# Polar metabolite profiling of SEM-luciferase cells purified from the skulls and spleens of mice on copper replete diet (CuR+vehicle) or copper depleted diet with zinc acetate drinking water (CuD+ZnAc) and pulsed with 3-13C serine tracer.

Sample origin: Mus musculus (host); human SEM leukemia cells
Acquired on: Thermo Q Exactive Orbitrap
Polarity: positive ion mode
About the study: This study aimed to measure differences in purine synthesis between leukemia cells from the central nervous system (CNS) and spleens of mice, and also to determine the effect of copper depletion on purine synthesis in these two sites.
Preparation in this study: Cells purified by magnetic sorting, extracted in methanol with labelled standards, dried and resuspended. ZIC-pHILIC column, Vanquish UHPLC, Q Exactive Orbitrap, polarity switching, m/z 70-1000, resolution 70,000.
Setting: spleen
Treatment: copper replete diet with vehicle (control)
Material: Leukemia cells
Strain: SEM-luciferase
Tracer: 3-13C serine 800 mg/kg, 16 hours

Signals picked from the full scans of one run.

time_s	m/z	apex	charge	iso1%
466	256.088	5.3e5	-	-
467	432.118	1.1e6	-	-
467	537.160	9.7e5	-	-
467	522.168	9.6e5	-	-
467	166.026	8.5e5	-	-
468	487.169	1.2e6	-	-
468	84.044	8.6e5	-	-
468	411.098	5.3e5	-	-
469	132.082	1.2e6	-	-
469	141.998	1.1e6	-	-
469	667.100	8.7e5	-	-
469	333.090	8.0e5	-	-
469	190.129	7.4e5	-	-
469	158.164	7.2e5	-	-
469	101.016	4.1e5	-	-
470	258.060	1.0e6	-	-
470	247.052	9.2e5	-	-
470	221.015	7.5e5	-	-
470	458.096	6.9e5	-	-
470	212.210	6.7e5	-	-
470	391.120	5.3e5	-	-
470	214.089	4.4e5	-	-
471	231.095	1.3e6	-	-
471	186.105	1.2e6	-	-
471	590.154	7.1e5	-	-
471	680.446	6.0e5	-	-
471	664.427	5.6e5	-	-
471	758.538	5.5e5	-	-
471	405.187	5.4e5	-	-
471	194.117	4.2e5	-	-
472	94.062	1.4e6	-	-
472	188.175	1.1e6	-	-
472	133.073	8.9e5	-	-
472	117.113	3.1e5	-	-
474	352.304	6.2e5	-	-
474	131.081	5.9e5	-	-
474	357.047	4.8e5	-	-
474	186.196	4.6e5	-	-
474	666.130	3.3e5	-	-
474	159.112	2.8e5	-	-
474	152.047	2.5e5	-	-
474	211.069	2.4e5	-	-
475	115.123	9.5e5	-	-
475	761.557	6.7e5	-	-
475	111.055	6.1e5	-	-
475	229.195	5.8e5	-	-
475	427.049	5.7e5	-	-
475	90.058	4.9e5	-	-
475	251.118	4.7e5	-	-
475	195.122	4.6e5	-	-
475	234.072	4.4e5	-	-
475	460.177	3.9e5	-	-
475	444.306	3.9e5	-	-
475	333.099	3.6e5	-	-
475	83.270	2.2e5	-	-
476	582.955	6.2e5	-	-
476	810.569	6.1e5	-	-
476	226.119	5.3e5	-	-
476	174.039	5.3e5	-	-
476	168.068	5.0e5	-	-
476	92.059	3.9e5	-	-
476	298.077	3.2e5	-	-
476	367.075	3.2e5	-	-
476	247.161	2.4e5	-	-
476	723.481	2.1e5	-	-
477	665.131	1.1e6	-	-
477	141.138	9.0e5	-	-
477	371.023	8.9e5	-	-
477	410.352	7.3e5	-	-
477	419.059	5.8e5	-	-
477	787.572	5.5e5	-	-
477	176.139	5.2e5	-	-
477	252.072	4.6e5	-	-
477	394.331	3.9e5	-	-
477	116.107	3.9e5	-	-
477	72.080	3.6e5	-	-
477	276.186	3.4e5	-	-
477	767.972	3.1e5	-	-
477	544.140	2.8e5	-	-
477	472.310	2.2e5	-	-
477	198.185	2.1e5	-	-
478	329.132	7.1e5	-	-
478	702.099	6.9e5	-	-
478	788.583	6.7e5	-	-
478	182.164	5.6e5	-	-
478	164.066	4.6e5	-	-
478	166.086	3.7e5	-	-
478	687.114	2.8e5	-	-
478	170.117	2.6e5	-	-
478	214.178	2.6e5	-	-
478	150.026	1.8e5	-	-
479	457.278	1.2e6	1	24
479	722.476	8.8e5	-	-
479	627.121	5.2e5	-	-
479	420.309	4.8e5	-	-
479	386.007	4.5e5	-	-
479	123.040	4.4e5	-	-
479	286.240	4.3e5	-	-
479	377.147	3.8e5	-	-
479	526.398	3.7e5	-	-
